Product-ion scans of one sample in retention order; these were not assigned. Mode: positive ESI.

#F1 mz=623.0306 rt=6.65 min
strong (>30%): 540.005 623.034
medium (5-30%): 184.859 289.926 331.939 351.944 393.964 413.967 415.964 455.981 457.974 475.987 477.984 541.005 558.013
weak (<5%): 349.954

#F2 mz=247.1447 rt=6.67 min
strong (>30%): 124.047
medium (5-30%): 104.949 107.019 125.053 148.054 165.082 184.859
weak (<5%): 185.860

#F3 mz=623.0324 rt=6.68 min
strong (>30%): 540.003 623.033
medium (5-30%): 184.859 289.926 331.939 351.947 393.962 415.967 455.981 475.988 477.983 478.986 541.003 558.015
weak (<5%): 373.951 413.968 457.974 559.015

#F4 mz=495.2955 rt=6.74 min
strong (>30%): 495.297
medium (5-30%): 184.859 413.258 414.258 419.276
weak (<5%): 137.032 176.033 207.072 209.052 307.093 333.178

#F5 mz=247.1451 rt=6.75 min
strong (>30%): 124.048
medium (5-30%): 83.012 104.950 107.929 125.052 148.053 165.084 184.861 206.117

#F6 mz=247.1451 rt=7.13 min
strong (>30%): 124.047 148.052
medium (5-30%): 80.899 125.050 162.964 165.079 166.985 184.862 189.081
weak (<5%): 83.010 107.017 149.059

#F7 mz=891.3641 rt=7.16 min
strong (>30%): 891.361
weak (<5%): 119.043 142.911 184.859 224.856 295.088 307.133 342.773 415.135 499.193 587.544 734.467 748.525 889.721

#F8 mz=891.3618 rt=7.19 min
strong (>30%): 891.363
weak (<5%): 142.912 184.858 228.966 237.088 266.868 491.583 587.546 722.471 748.481 843.412

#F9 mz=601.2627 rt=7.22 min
strong (>30%): 519.257
medium (5-30%): 184.859 520.260
weak (<5%): 123.003 132.950 176.033 186.969 228.960 242.821 344.784 521.263 599.457 599.503

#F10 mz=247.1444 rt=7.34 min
strong (>30%): 124.047
medium (5-30%): 125.051 148.052 165.082 184.860
weak (<5%): 80.899 107.018

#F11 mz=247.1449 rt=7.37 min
strong (>30%): 124.047
medium (5-30%): 80.900 83.011 125.050 148.052 149.055 165.081 166.977 184.860
weak (<5%): 104.951 107.923 128.918 189.085

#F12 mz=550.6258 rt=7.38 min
strong (>30%): 550.624
medium (5-30%): 104.949 184.860
weak (<5%): 80.898 123.002 148.986 176.033 181.056 185.861 186.965 193.065 242.826 249.120 298.338 313.164 346.777 387.233 548.607

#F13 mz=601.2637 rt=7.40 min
strong (>30%): 519.258 520.259
medium (5-30%): 184.860 521.266
weak (<5%): 175.002 186.967 235.105 266.871 599.495

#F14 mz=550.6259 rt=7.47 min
strong (>30%): 550.626
medium (5-30%): 104.949
weak (<5%): 123.000 146.965 172.951 175.002 176.036 181.053 184.858 197.049 265.081 267.068 279.096 298.331 335.172 346.767 385.157 547.363

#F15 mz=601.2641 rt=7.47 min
strong (>30%): 519.255 520.262
medium (5-30%): 184.858 186.967 521.273
weak (<5%): 104.948 175.003 599.498

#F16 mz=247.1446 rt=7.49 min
strong (>30%): 124.047
medium (5-30%): 83.014 107.923 125.051 148.054 166.978 184.859

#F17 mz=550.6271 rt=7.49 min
strong (>30%): 550.626
medium (5-30%): 184.859
weak (<5%): 102.967 104.947 132.952 146.968 162.019 186.965 242.827 243.834 266.873 293.142 298.330 309.153 465.242 493.267 547.425 548.382

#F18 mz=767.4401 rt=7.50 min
strong (>30%): 685.438 686.439
medium (5-30%): 102.084 184.860 519.253 687.443
weak (<5%): 104.951 137.019 163.977 198.949 764.517 765.444

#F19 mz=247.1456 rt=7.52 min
strong (>30%): 124.048
medium (5-30%): 80.900 104.949 107.018 125.051 148.053 185.859
weak (<5%): 165.081 184.860

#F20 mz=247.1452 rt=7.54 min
strong (>30%): 124.048
medium (5-30%): 80.899 83.013 104.947 107.020 125.045 148.052 149.054 166.976 184.859
weak (<5%): 107.925 165.080

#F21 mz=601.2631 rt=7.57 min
strong (>30%): 519.259 520.261
medium (5-30%): 184.861 186.967 521.265 599.538
weak (<5%): 104.948 137.020 175.003 176.038 196.967 284.792 543.422 599.302 599.503

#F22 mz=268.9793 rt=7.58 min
strong (>30%): 104.949
medium (5-30%): 184.860 186.967
weak (<5%): 80.900 186.926

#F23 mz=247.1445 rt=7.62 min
strong (>30%): 124.047
medium (5-30%): 80.898 104.947 107.017 148.051 166.985 184.858
weak (<5%): 125.044

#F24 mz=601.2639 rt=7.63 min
strong (>30%): 519.256 520.261
medium (5-30%): 104.949 599.527
weak (<5%): 184.861 186.964 268.980 521.265

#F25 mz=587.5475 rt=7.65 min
strong (>30%): 587.547
weak (<5%): 104.949 123.003 132.951 134.964 176.036 184.861 186.964 255.102 341.112 519.253 520.253 585.272 585.506

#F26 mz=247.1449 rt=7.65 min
strong (>30%): 124.048
medium (5-30%): 82.896 104.948 148.051 165.080 166.977 184.862
weak (<5%): 80.899

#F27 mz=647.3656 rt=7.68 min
strong (>30%): 647.367
medium (5-30%): 184.859 337.089
weak (<5%): 104.948 175.003 176.035 186.972 217.018 244.930 253.088 267.100 383.160 447.250 519.251 587.549 588.552 644.373 645.551

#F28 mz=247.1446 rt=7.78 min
strong (>30%): 124.047 148.054
medium (5-30%): 104.948 107.018 165.081 166.976 184.862
weak (<5%): 163.001

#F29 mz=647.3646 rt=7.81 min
strong (>30%): 647.366
medium (5-30%): 608.419 609.421
weak (<5%): 121.064 123.002 132.949 156.952 184.859 235.105 251.057 337.095 389.294 475.783 569.497 585.515 587.551 644.544 645.553

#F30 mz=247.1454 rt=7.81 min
strong (>30%): 124.048
medium (5-30%): 80.899 82.898 104.949 107.017 125.050 148.052 149.051 165.079 166.974 184.861

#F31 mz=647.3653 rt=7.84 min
strong (>30%): 647.365
medium (5-30%): 608.417 609.415
weak (<5%): 160.984 175.003 182.859 184.862 185.861 244.929 255.100 267.098 277.161 337.099 338.093 585.532 587.547 610.431 645.437

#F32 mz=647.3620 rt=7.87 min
strong (>30%): 608.419 647.362
medium (5-30%): 337.090 587.540 609.426 610.427 645.522
weak (<5%): 104.950 123.001 176.032 184.858 223.069 235.104 268.975 283.098 367.161 586.489 645.373

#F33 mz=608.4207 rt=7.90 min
strong (>30%): 608.420
weak (<5%): 104.947 146.968 175.001 181.057 186.964 196.968 268.977 279.140 295.134 307.130 313.154 327.322 349.186 379.164 605.375 605.427 606.441

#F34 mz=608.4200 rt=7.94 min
strong (>30%): 608.419
medium (5-30%): 123.001 175.004 186.964 327.323
weak (<5%): 104.953 148.984 166.974 193.066 221.086 235.965 268.977 299.292 319.147 331.098 605.401 605.522 606.397

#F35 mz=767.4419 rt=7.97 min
strong (>30%): 685.437 686.442
medium (5-30%): 102.084 104.947 519.262 687.441
weak (<5%): 175.003 186.964 764.512 765.426 765.463

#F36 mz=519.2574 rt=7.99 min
strong (>30%): 519.257
weak (<5%): 104.948 123.076 137.016 175.004 176.036 186.967 187.007 193.053 195.072 209.052 255.095 289.163 437.184 445.383 517.325 517.360 517.476

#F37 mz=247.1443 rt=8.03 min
strong (>30%): 124.048
medium (5-30%): 80.899 82.897 104.947 107.018 125.052 148.051 163.002 165.080 166.978 184.859

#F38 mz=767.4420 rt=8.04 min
strong (>30%): 685.439 686.438
medium (5-30%): 102.082 163.976 519.255 687.441
weak (<5%): 765.425

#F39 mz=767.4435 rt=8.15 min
strong (>30%): 685.439 686.443
medium (5-30%): 102.083 687.454
weak (<5%): 519.254 765.430

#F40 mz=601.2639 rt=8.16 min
strong (>30%): 519.258 520.260
medium (5-30%): 104.949 176.034 521.265 599.495 599.535
weak (<5%): 175.005 195.069 251.103 295.134 393.176 545.370 599.441

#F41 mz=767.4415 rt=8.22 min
strong (>30%): 685.437 686.441
medium (5-30%): 102.083 687.442

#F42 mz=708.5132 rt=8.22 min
strong (>30%): 495.265 551.327 552.329 607.391 608.397 663.451 664.459
medium (5-30%): 176.033 197.052 439.194 496.263 497.269 553.342 609.397 665.463
weak (<5%): 163.975 337.184 705.384

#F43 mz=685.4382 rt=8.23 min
strong (>30%): 685.438

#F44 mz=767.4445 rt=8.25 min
strong (>30%): 685.437 686.442
medium (5-30%): 102.084 687.445

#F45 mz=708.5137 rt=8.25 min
strong (>30%): 495.261 551.326 552.328 607.391 608.394 663.454
medium (5-30%): 439.194 496.268 553.333 609.402 664.460 665.463
weak (<5%): 440.200 705.436 705.526

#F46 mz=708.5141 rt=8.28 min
strong (>30%): 495.262 551.327 607.390 608.394 663.455 664.457
medium (5-30%): 439.194 496.263 552.329 553.333 609.397 665.462
weak (<5%): 440.202 497.265

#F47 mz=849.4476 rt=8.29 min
strong (>30%): 685.437 686.441
medium (5-30%): 687.444
weak (<5%): 104.949 186.966

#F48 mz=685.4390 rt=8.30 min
strong (>30%): 685.439

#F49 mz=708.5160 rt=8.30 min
strong (>30%): 495.262 496.267 551.328 552.331 607.394 608.397 663.456 664.461
medium (5-30%): 439.195 497.267 553.335 609.397 665.463
weak (<5%): 383.128 440.199

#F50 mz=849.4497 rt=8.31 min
strong (>30%): 685.439 686.442
medium (5-30%): 186.966 687.446
weak (<5%): 104.949

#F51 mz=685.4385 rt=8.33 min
strong (>30%): 685.439

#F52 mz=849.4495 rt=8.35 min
strong (>30%): 685.438 686.442
medium (5-30%): 687.446
weak (<5%): 104.950 186.968

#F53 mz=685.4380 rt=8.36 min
strong (>30%): 685.438

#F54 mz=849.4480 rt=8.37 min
strong (>30%): 685.438 686.441
medium (5-30%): 687.445
weak (<5%): 104.948 186.966

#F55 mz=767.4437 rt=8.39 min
strong (>30%): 685.438 686.442
medium (5-30%): 687.445
weak (<5%): 102.084

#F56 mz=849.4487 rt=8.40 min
strong (>30%): 685.438 686.441
medium (5-30%): 687.446
weak (<5%): 104.949 186.967

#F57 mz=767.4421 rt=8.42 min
strong (>30%): 685.437 686.441
medium (5-30%): 687.443
weak (<5%): 102.084

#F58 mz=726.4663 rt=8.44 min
strong (>30%): 685.438 686.441
medium (5-30%): 687.444

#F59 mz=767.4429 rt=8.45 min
strong (>30%): 685.438 686.442
medium (5-30%): 102.084 687.446

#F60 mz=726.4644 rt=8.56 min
strong (>30%): 685.437 686.440
medium (5-30%): 687.443

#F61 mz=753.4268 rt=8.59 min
strong (>30%): 685.436 686.443
medium (5-30%): 88.065 687.447
weak (<5%): 172.949 551.327 587.553 607.395 663.451

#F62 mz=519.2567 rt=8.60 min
strong (>30%): 519.256
weak (<5%): 104.948 121.993 123.079 132.949 160.988 162.018 181.057 195.071 251.110 254.965 309.138 369.173 380.338 444.366 446.390 517.370 517.476

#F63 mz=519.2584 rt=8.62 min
strong (>30%): 519.258
medium (5-30%): 517.367
weak (<5%): 104.947 123.002 132.952 153.948 175.004 176.033 184.951 186.963 235.111 293.119 337.095 365.184 444.385 446.390 517.311 517.475

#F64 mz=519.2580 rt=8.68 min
strong (>30%): 519.258
weak (<5%): 104.947 123.003 137.021 175.002 176.034 186.967 209.052 221.091 239.071 267.100 353.148 437.179 437.229 461.373 517.313 517.430 517.477

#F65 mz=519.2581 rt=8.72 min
strong (>30%): 519.258
medium (5-30%): 104.951
weak (<5%): 177.062 193.057 196.962 209.052 211.073 235.104 237.086 253.120 261.127 293.130 351.162 444.372 446.393 517.258 517.362 517.457

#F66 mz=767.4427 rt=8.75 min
strong (>30%): 685.439 686.441
medium (5-30%): 102.084 687.447
weak (<5%): 104.948

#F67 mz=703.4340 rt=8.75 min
strong (>30%): 607.392 703.430
medium (5-30%): 104.951 186.967 193.055 233.029 255.101 261.094 293.147 439.204 495.260 551.328 663.457 700.483 700.626 701.416 701.524 701.587

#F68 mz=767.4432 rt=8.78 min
strong (>30%): 685.438 686.441
medium (5-30%): 102.083 687.442
weak (<5%): 104.064 765.441

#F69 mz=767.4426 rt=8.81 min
strong (>30%): 685.438 686.442
medium (5-30%): 102.084 687.444
weak (<5%): 765.412

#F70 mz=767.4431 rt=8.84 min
strong (>30%): 685.438 686.441
medium (5-30%): 102.083 687.446
weak (<5%): 765.423

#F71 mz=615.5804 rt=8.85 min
strong (>30%): 615.578
medium (5-30%): 559.521
weak (<5%): 104.949 132.948 174.999 176.034 181.051 186.968 193.056 237.084 253.086 281.115 383.195 613.306 613.358 613.556

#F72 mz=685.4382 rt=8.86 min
strong (>30%): 685.438

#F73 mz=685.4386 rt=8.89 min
strong (>30%): 685.438

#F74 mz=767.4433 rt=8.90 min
strong (>30%): 685.439 686.442
medium (5-30%): 102.083 687.442
weak (<5%): 765.428

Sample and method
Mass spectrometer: impact HD
Study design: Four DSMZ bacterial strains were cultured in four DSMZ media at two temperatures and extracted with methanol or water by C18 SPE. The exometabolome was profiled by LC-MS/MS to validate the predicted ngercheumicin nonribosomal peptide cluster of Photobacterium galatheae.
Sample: extract: water; medium: DSMZ medium 830; setting: growth temperature 30 C; run type: medium control
Title: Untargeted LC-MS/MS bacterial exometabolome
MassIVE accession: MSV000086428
